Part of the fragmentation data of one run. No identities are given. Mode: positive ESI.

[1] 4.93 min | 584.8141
BEGIN PEAKS
110.0705;4,
120.0811;4,
129.1017;5,
147.0387;3,
582.3197;100,
582.8226;78
END PEAKS

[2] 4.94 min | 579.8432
BEGIN PEAKS
102.0674;11,
120.0828;12,
124.0813;15,
133.0854;100,
144.0757;51,
166.0888;33,
177.1116;75,
188.1008;19,
199.1060;13,
210.1145;24,
221.1358;29,
243.1212;11,
261.1320;12,
262.1237;11,
265.1626;13,
287.1489;15,
331.1716;13,
523.2703;12
END PEAKS

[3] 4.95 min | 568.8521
BEGIN PEAKS
111.0719;14,
120.0795;12,
129.1012;12,
133.0858;100,
134.0875;21,
144.0744;16,
146.0946;14,
155.0970;14,
159.1062;16,
175.0951;21,
177.1130;51,
188.0986;13,
199.1246;17,
201.1226;12,
215.1369;15,
221.1394;18,
243.1143;15,
437.2223;13
END PEAKS

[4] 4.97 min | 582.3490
BEGIN PEAKS
102.0664;82,
110.0693;19,
124.0805;54,
129.1006;25,
131.0748;30,
133.0863;100,
135.0886;17,
146.0921;30,
155.0985;38,
166.0896;23,
177.1120;81,
210.1121;18,
211.1420;19,
213.0809;15,
222.1418;15,
226.1135;20,
284.1300;15,
345.3893;17
END PEAKS

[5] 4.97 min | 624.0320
BEGIN PEAKS
393.9694;3,
455.9863;3,
475.9919;3,
477.9874;4,
540.0051;11,
558.0152;4,
622.0286;100,
624.0318;2
END PEAKS

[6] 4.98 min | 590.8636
BEGIN PEAKS
102.0671;16,
111.0734;6,
124.0800;20,
129.1029;8,
131.0709;8,
133.0849;100,
134.0881;21,
144.0764;45,
146.0930;12,
155.0984;26,
166.0888;15,
175.0955;7,
177.1122;78,
188.0998;10,
199.1265;7,
221.1369;29,
239.1474;8,
287.1485;6
END PEAKS

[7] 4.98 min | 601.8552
BEGIN PEAKS
124.0811;9,
131.0690;9,
133.0855;100,
133.1113;8,
134.0887;10,
144.0763;58,
155.0976;9,
166.0895;38,
177.1120;85,
188.1017;16,
199.1254;7,
210.1152;13,
221.1373;24,
287.1464;9,
327.1980;7,
375.2011;7,
523.2676;7,
525.2886;9
END PEAKS

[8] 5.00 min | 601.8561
BEGIN PEAKS
102.0652;12,
120.0798;11,
124.0798;13,
131.0677;12,
133.0858;95,
144.0759;74,
155.1003;15,
166.0890;52,
175.0948;12,
177.1115;100,
178.1162;10,
188.1014;29,
221.1376;31,
265.1655;12,
331.1750;12,
391.1894;10,
463.2491;12,
567.2925;14
END PEAKS

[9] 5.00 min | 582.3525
BEGIN PEAKS
102.0659;37,
110.0718;9,
118.0999;10,
120.0790;28,
124.0805;31,
131.0719;10,
133.0853;100,
142.0911;11,
146.0952;16,
155.0988;21,
175.0992;16,
177.1116;39,
187.1069;10,
199.1079;13,
213.0895;11,
221.1375;11,
233.1531;11,
505.2632;10
END PEAKS

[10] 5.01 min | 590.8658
BEGIN PEAKS
102.0664;29,
111.0708;11,
117.0912;12,
120.0796;16,
124.0826;32,
129.1002;24,
133.0845;100,
135.1030;11,
136.0752;16,
144.0780;16,
146.0938;12,
159.0947;10,
166.0898;20,
168.1064;14,
175.0969;15,
177.1106;52,
192.0735;10,
221.1356;11
END PEAKS

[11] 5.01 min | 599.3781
BEGIN PEAKS
120.0793;13,
124.0799;9,
129.1012;19,
133.0849;100,
136.0748;16,
144.0759;22,
155.0977;9,
166.0903;16,
177.1118;50,
184.1596;9,
221.1357;26,
226.1573;11,
233.0839;9,
265.1653;13,
283.1771;17,
295.1900;10,
479.2454;9,
507.2848;13
END PEAKS

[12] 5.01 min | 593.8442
BEGIN PEAKS
102.0678;15,
112.0867;15,
133.0850;100,
144.0772;23,
152.0592;21,
166.0876;14,
171.1477;14,
173.1253;17,
177.1103;23,
199.1278;16,
199.1514;14,
213.0882;31,
243.1193;19,
300.1318;23,
315.0092;15,
433.2024;18,
475.2763;14,
589.3235;15
END PEAKS

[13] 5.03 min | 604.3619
BEGIN PEAKS
102.0671;38,
113.0619;6,
124.0805;22,
129.1004;7,
133.0857;100,
134.0875;8,
146.0927;29,
155.0982;27,
164.1019;6,
168.1057;6,
175.0938;5,
177.1107;55,
178.1156;12,
199.1250;13,
212.1019;5,
219.1171;5,
221.1358;8,
226.1583;6
END PEAKS

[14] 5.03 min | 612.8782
BEGIN PEAKS
102.0669;13,
111.0721;6,
117.0890;7,
124.0800;19,
131.0691;6,
133.0852;100,
134.0891;7,
144.0758;26,
146.0930;8,
155.0987;20,
159.1017;5,
166.0902;18,
175.0941;9,
177.1116;64,
188.1004;9,
199.1270;10,
221.1387;15,
243.1517;5
END PEAKS

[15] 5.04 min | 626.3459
BEGIN PEAKS
133.0854;13,
144.0760;10,
166.0896;10,
177.1117;12,
188.1012;4,
210.1139;3,
221.1377;5,
254.1407;2,
265.1615;2,
391.1894;3,
477.9909;2,
541.0040;3,
623.0302;24,
623.3401;4,
623.8346;3,
624.0318;8,
624.3431;2,
626.3478;100
END PEAKS

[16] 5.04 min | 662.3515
BEGIN PEAKS
127.0903;20,
129.1011;100,
133.0853;26,
136.0773;25,
155.0824;22,
173.0905;21,
185.1642;22,
199.1063;50,
227.1037;34,
229.1175;23,
242.1822;22,
318.1418;31,
413.1671;22,
483.2842;30,
602.0344;38,
626.3474;65,
626.8396;49,
628.3547;24
END PEAKS

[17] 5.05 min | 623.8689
BEGIN PEAKS
133.0854;2,
393.9690;2,
455.9856;3,
475.9926;3,
477.9886;5,
540.0051;10,
558.0147;3,
622.0288;100
END PEAKS

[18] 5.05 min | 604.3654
BEGIN PEAKS
102.0675;69,
110.0704;10,
124.0805;33,
129.1040;8,
133.0858;100,
136.0724;14,
146.0946;21,
155.0995;20,
164.0553;12,
167.0873;9,
177.1124;68,
181.1158;8,
185.1291;9,
200.1484;8,
219.1292;12,
221.1347;11,
259.1166;9,
381.6547;10
END PEAKS

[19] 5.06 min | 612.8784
BEGIN PEAKS
102.0674;23,
124.0793;20,
131.0720;21,
133.0853;100,
136.0728;12,
144.0768;29,
146.0921;14,
155.1003;13,
166.0930;13,
177.1126;64,
199.1216;13,
219.1240;11,
221.1366;24,
222.1447;11,
226.1563;11,
265.1662;11,
283.1739;9,
375.2010;12
END PEAKS

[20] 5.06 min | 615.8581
BEGIN PEAKS
102.0657;29,
129.1015;17,
133.0859;100,
144.0771;37,
145.0827;12,
146.0935;17,
155.0957;20,
166.0874;23,
177.1112;56,
200.1400;14,
221.1401;37,
226.1144;16,
227.1034;12,
265.1651;12,
305.1597;16,
493.8940;12,
613.3679;16,
614.0327;13
END PEAKS

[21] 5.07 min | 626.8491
BEGIN PEAKS
120.0828;10,
129.1016;20,
133.0860;56,
136.0742;10,
144.0751;13,
155.1003;10,
166.0905;22,
177.1095;28,
188.1001;9,
477.9894;11,
478.9905;11,
542.0070;10,
622.0266;12,
623.0308;13,
623.8416;10,
624.0299;100,
625.0324;18,
626.8474;68
END PEAKS

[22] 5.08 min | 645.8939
BEGIN PEAKS
124.0822;15,
129.1042;11,
131.0737;9,
133.0880;95,
144.0798;69,
146.0949;10,
155.1027;23,
166.0927;52,
175.1000;7,
177.1146;100,
178.1191;12,
188.1051;39,
210.1190;17,
221.1430;37,
232.1318;12,
243.1223;9,
265.1684;15,
309.1977;8
END PEAKS

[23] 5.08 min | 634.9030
BEGIN PEAKS
102.0692;25,
124.0830;14,
131.0722;9,
133.0886;100,
135.1037;7,
144.0788;40,
146.0971;14,
155.1006;23,
166.0921;28,
175.0993;11,
177.1147;75,
178.1195;8,
188.1052;10,
199.1280;15,
210.1173;8,
221.1407;17,
265.1689;6,
437.2399;6
END PEAKS

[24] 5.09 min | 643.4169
BEGIN PEAKS
102.0698;20,
124.0825;11,
131.0723;6,
133.0884;100,
134.0913;8,
144.0795;32,
146.0944;6,
155.1021;12,
166.0932;36,
177.1151;66,
178.1183;9,
188.1061;15,
199.1273;8,
210.1193;13,
221.1418;31,
232.1339;7,
265.1686;13,
287.1505;6
END PEAKS

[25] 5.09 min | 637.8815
BEGIN PEAKS
102.0691;16,
110.0711;9,
111.0786;7,
117.0929;7,
124.0821;17,
131.0727;9,
133.0883;100,
134.0911;6,
144.0793;42,
146.0950;6,
155.1009;13,
166.0930;30,
175.0982;10,
177.1148;62,
188.1069;13,
199.0958;7,
199.1271;7,
221.1421;21
END PEAKS

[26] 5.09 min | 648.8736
BEGIN PEAKS
129.1055;2,
133.0875;20,
134.0913;5,
144.0788;15,
166.0925;11,
177.1138;14,
178.1192;2,
188.1058;5,
210.1199;3,
221.1412;8,
222.1481;2,
303.1472;2,
391.1950;2,
645.3668;3,
645.8693;3,
646.3718;3,
646.8668;3,
648.8734;100
END PEAKS

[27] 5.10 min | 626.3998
BEGIN PEAKS
102.0706;16,
111.0766;6,
117.0938;6,
124.0839;14,
131.0730;6,
133.0901;66,
155.1017;11,
175.1025;6,
177.1168;20,
178.1187;6,
221.1453;8,
540.0217;7,
541.0243;12,
542.0284;5,
559.0347;6,
622.0499;10,
623.0505;100,
624.0520;27
END PEAKS

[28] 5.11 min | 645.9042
BEGIN PEAKS
102.0698;19,
124.0843;26,
131.0757;19,
133.0899;100,
134.0927;21,
144.0805;81,
166.0956;54,
175.1101;16,
177.1172;83,
178.1188;22,
188.1078;25,
210.1228;14,
221.1447;41,
265.1712;17,
393.2171;13,
507.2828;13,
523.2742;16,
644.0323;37
END PEAKS

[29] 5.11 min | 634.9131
BEGIN PEAKS
102.0694;27,
120.0848;17,
124.0848;26,
129.1072;18,
133.0897;100,
134.0948;13,
144.0807;32,
152.0579;14,
155.1002;19,
166.0917;18,
167.0975;12,
168.1165;12,
177.1184;55,
178.1224;13,
188.1042;12,
213.0984;13,
221.1451;23,
226.1609;16
END PEAKS

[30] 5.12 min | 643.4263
BEGIN PEAKS
102.0706;27,
129.1034;26,
133.0899;100,
143.1270;15,
144.0832;21,
146.0987;21,
166.0947;19,
177.1181;54,
195.1149;15,
221.1449;26,
226.1616;16,
232.1346;22,
259.1052;16,
265.1635;14,
283.1948;15,
298.1430;14,
327.2157;16,
602.0362;27
END PEAKS

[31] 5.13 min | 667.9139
BEGIN PEAKS
102.0705;9,
122.0663;9,
124.0848;11,
133.0894;100,
134.0927;8,
144.0805;64,
155.1031;13,
166.0935;36,
177.1164;71,
178.1201;8,
188.1077;44,
210.1225;13,
221.1455;22,
265.1702;7,
309.1977;6,
419.2401;6,
622.0453;26,
623.0500;6
END PEAKS

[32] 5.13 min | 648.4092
BEGIN PEAKS
102.0699;37,
113.0669;4,
117.0951;5,
124.0839;31,
129.1054;4,
131.0726;9,
133.0892;100,
134.0925;6,
146.0975;21,
155.1034;29,
168.1125;4,
175.1007;7,
177.1167;61,
178.1196;5,
199.1315;7,
221.1437;13,
265.1701;4,
283.1772;5
END PEAKS

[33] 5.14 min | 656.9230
BEGIN PEAKS
102.0699;24,
111.0755;5,
115.0778;5,
124.0854;8,
133.0894;100,
134.0911;11,
144.0809;25,
146.0984;6,
155.1033;23,
166.0939;14,
175.1013;6,
177.1163;75,
178.1192;7,
188.1073;12,
199.1284;8,
221.1438;20,
265.1733;5,
309.1983;6
END PEAKS

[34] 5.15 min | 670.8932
BEGIN PEAKS
122.0660;3,
131.0725;2,
133.0898;13,
144.0799;15,
166.0936;8,
177.1161;11,
188.1077;7,
210.1205;2,
221.1433;4,
232.1335;2,
569.3237;2,
611.3385;2,
623.0433;2,
667.3838;2,
667.8819;3,
668.3783;5,
669.3881;2,
670.8931;100
END PEAKS

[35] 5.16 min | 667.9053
BEGIN PEAKS
102.0683;14,
110.0725;9,
120.0828;11,
129.1042;11,
133.0870;100,
144.0788;50,
155.1024;13,
166.0915;44,
177.1135;78,
188.1073;17,
199.1234;13,
221.1411;34,
232.1340;19,
265.1666;12,
353.2176;12,
540.0125;12,
622.0383;88,
623.0445;20
END PEAKS

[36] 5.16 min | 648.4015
BEGIN PEAKS
102.0677;58,
124.0818;34,
129.1053;37,
133.0871;100,
140.0933;6,
146.0966;29,
155.1004;11,
166.0963;7,
175.0959;8,
177.1142;55,
187.1284;6,
199.1303;10,
221.1436;8,
330.1466;8,
427.1936;7,
470.2888;7,
499.7720;7,
577.6597;7
END PEAKS

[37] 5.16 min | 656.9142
BEGIN PEAKS
102.0686;13,
124.0812;29,
133.0871;100,
144.0780;46,
155.0991;28,
166.0956;29,
175.0968;15,
177.1147;48,
188.1024;24,
199.1241;19,
213.0867;26,
215.1410;14,
221.1383;33,
244.1609;14,
257.0885;14,
314.9116;13,
391.2167;16,
557.8951;14
END PEAKS

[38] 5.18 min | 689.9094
BEGIN PEAKS
102.0664;9,
124.0799;8,
131.0705;6,
133.0855;100,
134.0883;7,
144.0767;62,
155.0984;7,
166.0894;42,
175.0960;10,
177.1118;89,
178.1156;10,
188.1028;24,
199.1258;8,
210.1159;14,
221.1378;29,
265.1651;11,
309.1890;7,
657.3581;6
END PEAKS

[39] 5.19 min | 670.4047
BEGIN PEAKS
102.0677;33,
113.0581;4,
124.0806;21,
129.1015;5,
131.0705;6,
133.0858;100,
134.0889;12,
136.0748;4,
146.0939;36,
155.0980;30,
157.0873;4,
164.1032;4,
168.1027;8,
175.0957;6,
177.1113;42,
178.1172;8,
221.1383;9,
622.0307;9
END PEAKS

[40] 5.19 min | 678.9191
BEGIN PEAKS
102.0663;20,
117.0912;5,
124.0802;18,
129.1025;6,
131.0695;7,
133.0859;100,
144.0769;18,
146.0933;12,
155.0998;20,
166.0896;23,
168.1050;5,
175.0959;14,
177.1116;64,
178.1156;6,
188.1040;14,
199.1235;9,
221.1388;12,
437.2340;5
END PEAKS

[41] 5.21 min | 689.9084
BEGIN PEAKS
102.0646;14,
129.1024;16,
133.0857;100,
135.0992;9,
144.0765;37,
155.0970;16,
166.0880;54,
177.1115;56,
199.0930;12,
199.1225;11,
210.1153;18,
221.1363;26,
232.1259;13,
254.1388;9,
265.1668;17,
283.1796;10,
540.0029;14,
603.0167;10
END PEAKS

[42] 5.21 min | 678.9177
BEGIN PEAKS
110.0713;20,
111.0727;16,
124.0779;12,
129.1004;20,
133.0857;100,
134.0868;13,
144.0761;29,
146.0955;12,
155.0979;20,
166.0863;10,
168.1059;14,
175.0965;15,
177.1105;74,
199.1263;32,
221.1380;15,
331.1701;11,
447.8167;11,
457.7350;10
END PEAKS

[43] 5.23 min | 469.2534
BEGIN PEAKS
102.0671;60,
115.0747;8,
124.0808;35,
133.0860;100,
134.0891;7,
144.0759;20,
146.0932;23,
155.0982;16,
166.0874;14,
168.1058;11,
177.1118;58,
178.1151;9,
221.1355;18,
305.1572;8,
349.1830;10,
393.2084;21,
419.2186;7,
437.2352;13
END PEAKS

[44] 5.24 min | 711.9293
BEGIN PEAKS
102.0685;14,
110.0716;7,
124.0821;7,
131.0697;9,
133.0874;100,
134.0912;12,
144.0784;61,
155.1013;10,
166.0912;46,
177.1138;73,
178.1172;9,
188.1043;25,
210.1189;14,
221.1396;31,
232.1286;14,
243.1243;7,
265.1653;8,
419.2234;7
END PEAKS

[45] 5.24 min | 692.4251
BEGIN PEAKS
102.0681;35,
113.0608;10,
117.0901;6,
124.0813;16,
129.1017;7,
133.0873;100,
134.0900;8,
146.0938;16,
155.1000;19,
168.1091;7,
175.0974;6,
177.1137;35,
178.1163;6,
199.1267;6,
219.1250;7,
221.1409;6,
226.1594;6,
265.1702;5
END PEAKS

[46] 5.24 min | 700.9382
BEGIN PEAKS
102.0682;29,
117.0933;11,
120.0792;8,
124.0814;12,
131.0706;12,
133.0869;100,
144.0781;32,
146.0950;16,
155.1009;11,
166.0913;18,
175.0974;9,
177.1129;66,
178.1155;8,
188.1053;13,
199.1247;9,
221.1405;35,
223.1576;7,
243.1356;7
END PEAKS

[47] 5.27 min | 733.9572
BEGIN PEAKS
117.0938;11,
120.0851;9,
124.0846;10,
129.1070;10,
133.0897;100,
136.0792;13,
144.0807;70,
155.1036;18,
166.0946;60,
177.1172;95,
188.1082;37,
199.1310;11,
210.1216;19,
221.1443;36,
232.1354;20,
265.1711;11,
309.1994;12,
331.1818;10
END PEAKS

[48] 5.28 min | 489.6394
BEGIN PEAKS
102.0703;19,
124.0836;18,
133.0901;100,
139.0570;11,
144.0810;43,
146.0983;11,
152.0638;12,
161.0696;13,
166.0938;18,
174.0789;18,
177.1170;76,
188.1096;14,
196.0919;10,
199.1008;10,
221.1452;23,
251.0867;11,
349.1892;13,
437.2477;11
END PEAKS

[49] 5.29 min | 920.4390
BEGIN PEAKS
129.1083;40,
136.0820;20,
166.0937;11,
169.1046;8,
172.1233;33,
200.1487;7,
212.1126;13,
217.1472;100,
218.1501;10,
223.1177;10,
227.1131;9,
230.1249;10,
245.1433;19,
297.2056;11,
325.2025;10,
612.3259;7,
618.3456;8,
740.4278;8
END PEAKS

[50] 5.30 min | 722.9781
BEGIN PEAKS
110.0752;15,
120.0864;17,
129.1089;26,
133.0905;100,
136.0823;14,
144.0833;15,
146.0996;20,
155.1051;18,
166.0957;16,
168.1144;13,
175.1027;11,
177.1197;56,
199.1320;20,
201.1330;13,
221.1497;30,
227.1181;11,
287.1552;13,
357.1928;15
END PEAKS

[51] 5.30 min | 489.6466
BEGIN PEAKS
102.0721;55,
117.0978;7,
124.0870;21,
126.0553;5,
133.0923;100,
134.0919;6,
135.1076;8,
144.0829;12,
146.0999;12,
155.1062;20,
175.1035;7,
177.1204;39,
178.1203;7,
196.0954;8,
221.1483;15,
251.0958;7,
337.2201;6,
469.7682;6
END PEAKS

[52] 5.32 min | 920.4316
BEGIN PEAKS
104.0570;8,
120.0857;8,
129.1074;37,
136.0809;22,
166.0926;10,
172.1217;33,
212.1112;12,
217.1457;100,
218.1481;10,
223.1162;10,
226.1275;7,
227.1112;11,
230.1230;8,
245.1412;19,
270.1553;7,
297.2032;9,
325.1994;9,
618.3393;9
END PEAKS

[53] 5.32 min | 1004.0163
BEGIN PEAKS
104.0570;6,
129.1070;31,
136.0808;13,
166.0926;6,
172.1217;26,
200.1471;6,
212.1110;11,
217.1455;100,
218.1475;10,
223.1165;8,
227.1111;7,
230.1227;7,
245.1411;21,
270.1541;6,
297.2030;8,
325.2000;6,
618.3408;6,
740.4208;9
END PEAKS

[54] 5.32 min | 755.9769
BEGIN PEAKS
117.0946;9,
124.0847;9,
129.1075;17,
133.0909;100,
135.1062;9,
136.0810;10,
144.0816;67,
146.0980;12,
166.0957;40,
175.1008;11,
177.1182;100,
188.1095;26,
199.1340;10,
210.1268;16,
221.1450;30,
232.1355;10,
254.1525;12,
309.2023;11
END PEAKS

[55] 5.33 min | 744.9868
BEGIN PEAKS
102.0702;10,
120.0851;15,
124.0851;12,
129.1069;18,
133.0903;100,
134.0939;10,
136.0809;18,
144.0820;18,
146.0968;11,
155.1052;11,
166.0952;24,
175.1026;14,
177.1193;78,
188.1102;15,
199.1286;15,
215.1491;12,
217.1443;19,
221.1463;21
END PEAKS

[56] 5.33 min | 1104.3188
BEGIN PEAKS
104.0567;7,
129.1069;31,
136.0805;9,
166.0920;7,
172.1212;31,
200.1459;7,
212.1097;11,
217.1450;100,
218.1482;13,
219.1405;7,
223.1159;7,
230.1217;9,
245.1407;24,
297.2031;10,
325.1976;8,
354.1606;7,
612.3223;8,
740.4201;13
END PEAKS

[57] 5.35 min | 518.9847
BEGIN PEAKS
102.0694;24,
124.0820;29,
131.0638;20,
133.0884;100,
144.0799;48,
146.0971;19,
152.0623;15,
155.1004;17,
166.0930;48,
174.0738;10,
177.1154;90,
188.1073;11,
196.0939;14,
221.1419;22,
375.2115;10,
393.2141;11,
437.2441;12,
481.2728;11
END PEAKS

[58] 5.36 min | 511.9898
BEGIN PEAKS
102.0700;50,
124.0829;32,
133.0886;100,
134.0910;6,
144.0788;13,
146.0977;24,
155.1007;11,
166.0911;11,
175.1002;8,
177.1156;63,
178.1167;9,
221.1440;14,
305.1645;5,
349.1911;10,
393.2167;10,
437.2471;11,
481.2720;9,
482.2755;6
END PEAKS

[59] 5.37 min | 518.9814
BEGIN PEAKS
102.0680;19,
124.0810;12,
131.0703;10,
133.0873;100,
134.0895;12,
144.0778;52,
146.0967;17,
155.1005;17,
166.0928;18,
175.0951;11,
177.1139;79,
188.1066;11,
199.0952;11,
221.1438;21,
233.0721;12,
287.1503;10,
393.2203;10,
419.2329;12
END PEAKS

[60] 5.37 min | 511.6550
BEGIN PEAKS
102.0679;53,
122.0636;10,
124.0832;24,
133.0873;100,
134.0900;16,
143.0686;6,
146.0947;17,
155.1017;6,
166.0919;12,
168.1080;7,
177.1138;68,
219.1243;7,
221.1402;15,
287.1406;7,
349.1869;9,
393.2123;13,
437.2377;10,
481.2724;7
END PEAKS

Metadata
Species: Homo sapiens
Instrument: maXis
Study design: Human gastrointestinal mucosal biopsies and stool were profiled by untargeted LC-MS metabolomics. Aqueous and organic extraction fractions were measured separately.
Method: aqueous extract, maXis
Material: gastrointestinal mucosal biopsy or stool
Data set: Human dataset
